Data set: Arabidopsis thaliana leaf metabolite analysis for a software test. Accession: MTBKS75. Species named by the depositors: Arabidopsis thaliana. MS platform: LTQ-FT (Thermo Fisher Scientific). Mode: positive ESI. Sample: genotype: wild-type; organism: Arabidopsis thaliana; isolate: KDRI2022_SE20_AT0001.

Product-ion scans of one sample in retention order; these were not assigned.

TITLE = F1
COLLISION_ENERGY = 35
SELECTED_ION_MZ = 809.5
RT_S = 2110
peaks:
273.1 / 123
316.7 / 136
365.1 / 278
405.2 / 229
424.4 / 638
465.4 / 253
466.3 / 211
485.2 / 689
553.3 / 461
565.4 / 371
566.3 / 175
567.3 / 203
583.3 / 119
584.2 / 396
585.2 / 130
609.3 / 151
611.5 / 125
625.3 / 138
647.5 / 121
650.4 / 184
651.4 / 736
664.8 / 209
679.0 / 680
680.2 / 151
691.3 / 238
721.3 / 266
723.3 / 187
725.2 / 133
733.3 / 182
735.3 / 558
749.4 / 206
751.4 / 122
763.4 / 224
777.5 / 168
780.3 / 128
791.3 / 999

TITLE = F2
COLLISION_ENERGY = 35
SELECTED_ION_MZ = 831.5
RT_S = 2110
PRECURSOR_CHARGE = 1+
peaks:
349.3 / 53
505.3 / 999
567.2 / 489
761.3 / 67

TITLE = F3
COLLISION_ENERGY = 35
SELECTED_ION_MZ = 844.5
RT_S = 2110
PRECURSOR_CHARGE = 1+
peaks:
321.5 / 104
334.1 / 109
357.3 / 110
431.0 / 182
432.4 / 239
440.3 / 325
484.1 / 166
501.3 / 111
505.1 / 999
506.1 / 183
519.2 / 250
525.0 / 159
533.1 / 122
553.2 / 362
562.0 / 220
580.4 / 228
581.3 / 452
587.4 / 337
600.3 / 168
616.2 / 103
650.3 / 115
677.3 / 222
681.3 / 169
682.8 / 128
684.2 / 167
700.9 / 114
722.9 / 216
723.8 / 163
728.4 / 138
781.1 / 119
812.4 / 227
817.9 / 97
820.6 / 401
826.3 / 702
827.5 / 133
831.5 / 111

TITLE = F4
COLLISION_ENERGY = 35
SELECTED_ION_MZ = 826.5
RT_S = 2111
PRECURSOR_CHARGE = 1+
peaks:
283.5 / 109
412.7 / 79
499.1 / 66
565.4 / 62
581.2 / 105
601.3 / 117
611.3 / 214
629.1 / 119
646.9 / 70
663.5 / 71
664.7 / 100
665.4 / 324
681.3 / 96
682.3 / 113
687.1 / 63
695.6 / 249
696.4 / 110
703.8 / 79
736.6 / 74
738.2 / 135
739.1 / 79
749.5 / 95
751.7 / 286
752.5 / 999
763.2 / 99
773.2 / 143
780.5 / 87
785.8 / 82
786.4 / 74
794.2 / 133
795.0 / 70
797.4 / 93
801.8 / 62
807.4 / 180
808.5 / 222
809.6 / 87

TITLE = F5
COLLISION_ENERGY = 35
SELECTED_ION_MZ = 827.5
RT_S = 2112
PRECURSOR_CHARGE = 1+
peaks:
397.3 / 69
477.3 / 72
505.4 / 227
506.1 / 75
517.2 / 65
533.4 / 150
563.3 / 107
571.3 / 71
613.3 / 67
627.1 / 74
635.3 / 66
650.6 / 77
652.6 / 124
662.8 / 106
665.2 / 103
666.2 / 292
667.8 / 94
674.8 / 126
679.2 / 112
680.3 / 97
682.8 / 157
696.2 / 399
737.4 / 65
744.5 / 113
751.4 / 63
752.7 / 999
753.4 / 234
773.2 / 79
782.9 / 64
786.4 / 171
788.8 / 96
804.4 / 225
808.5 / 113
809.5 / 362
810.4 / 122
818.3 / 80

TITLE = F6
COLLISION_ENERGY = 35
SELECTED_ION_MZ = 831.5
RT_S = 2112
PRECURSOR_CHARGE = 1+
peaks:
505.2 / 999
567.2 / 511
761.3 / 60

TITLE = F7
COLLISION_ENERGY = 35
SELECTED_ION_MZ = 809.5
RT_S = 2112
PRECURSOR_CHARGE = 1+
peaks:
365.1 / 225
405.3 / 213
424.5 / 631
453.1 / 160
457.4 / 184
466.3 / 355
467.2 / 144
485.2 / 999
525.3 / 138
539.5 / 191
553.3 / 318
565.4 / 257
583.2 / 135
584.3 / 537
585.3 / 247
611.5 / 166
629.6 / 192
637.3 / 165
651.4 / 827
678.9 / 506
679.6 / 157
681.4 / 166
721.6 / 281
723.3 / 400
733.4 / 203
735.2 / 956
736.0 / 366
737.0 / 185
749.4 / 147
763.5 / 379
772.0 / 164
780.4 / 268
786.7 / 401
790.7 / 242
791.5 / 386
792.7 / 219

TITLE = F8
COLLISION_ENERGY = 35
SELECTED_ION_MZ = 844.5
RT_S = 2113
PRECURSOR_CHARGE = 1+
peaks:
291.3 / 124
321.2 / 114
353.1 / 187
363.1 / 224
422.5 / 131
423.5 / 176
440.0 / 999
467.1 / 115
505.4 / 847
519.2 / 107
533.0 / 484
538.2 / 116
539.2 / 198
547.7 / 222
553.1 / 135
565.2 / 97
574.5 / 145
580.3 / 115
581.0 / 196
612.1 / 118
621.2 / 127
682.2 / 123
683.4 / 98
714.5 / 130
718.6 / 227
723.6 / 94
753.8 / 299
756.3 / 80
763.0 / 266
775.3 / 92
780.2 / 92
783.6 / 146
801.4 / 238
812.5 / 78
826.4 / 567
827.6 / 223

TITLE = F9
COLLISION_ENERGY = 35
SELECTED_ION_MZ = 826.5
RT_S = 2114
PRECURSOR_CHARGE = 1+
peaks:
287.5 / 117
444.0 / 111
452.0 / 110
534.5 / 193
567.3 / 116
593.5 / 117
601.3 / 143
611.4 / 411
623.5 / 180
625.2 / 250
629.0 / 342
642.3 / 186
645.3 / 130
651.0 / 189
665.3 / 999
678.9 / 133
681.8 / 634
695.3 / 412
696.0 / 364
697.8 / 327
711.4 / 231
721.4 / 112
738.8 / 203
743.4 / 106
744.9 / 121
751.2 / 505
752.2 / 871
752.8 / 546
763.4 / 252
773.2 / 489
785.9 / 149
790.8 / 137
794.7 / 231
803.7 / 114
808.0 / 680
809.2 / 628

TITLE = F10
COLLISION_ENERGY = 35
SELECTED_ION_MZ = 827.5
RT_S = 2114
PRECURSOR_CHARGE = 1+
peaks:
331.2 / 156
366.2 / 183
383.3 / 131
424.4 / 329
514.4 / 173
533.4 / 141
562.9 / 285
569.4 / 135
571.2 / 159
647.2 / 143
652.3 / 134
665.1 / 306
666.3 / 781
674.6 / 135
680.0 / 238
682.1 / 402
695.9 / 443
696.7 / 261
711.3 / 174
738.8 / 260
739.5 / 205
744.9 / 254
752.6 / 796
753.4 / 236
758.5 / 161
763.3 / 185
768.4 / 170
772.8 / 160
773.9 / 180
781.4 / 201
786.1 / 217
795.4 / 242
807.7 / 150
808.4 / 542
809.6 / 999
817.7 / 291

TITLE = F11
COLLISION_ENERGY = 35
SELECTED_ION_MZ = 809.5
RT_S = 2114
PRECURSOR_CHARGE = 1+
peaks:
465.3 / 162
466.2 / 188
483.4 / 141
485.0 / 527
499.2 / 136
551.1 / 225
553.2 / 152
565.3 / 326
567.3 / 152
569.5 / 111
583.1 / 200
584.3 / 449
585.6 / 136
607.4 / 111
611.4 / 360
637.5 / 113
651.3 / 999
665.4 / 132
678.8 / 954
680.0 / 135
691.2 / 177
707.5 / 120
721.1 / 180
722.2 / 135
723.3 / 279
726.9 / 131
735.3 / 544
737.8 / 108
749.3 / 230
763.4 / 239
777.5 / 107
781.5 / 141
786.8 / 170
787.5 / 203
791.3 / 690
792.6 / 148

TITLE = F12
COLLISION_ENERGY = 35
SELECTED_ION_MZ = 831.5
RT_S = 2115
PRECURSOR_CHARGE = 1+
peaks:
505.2 / 999
567.3 / 468
761.4 / 53
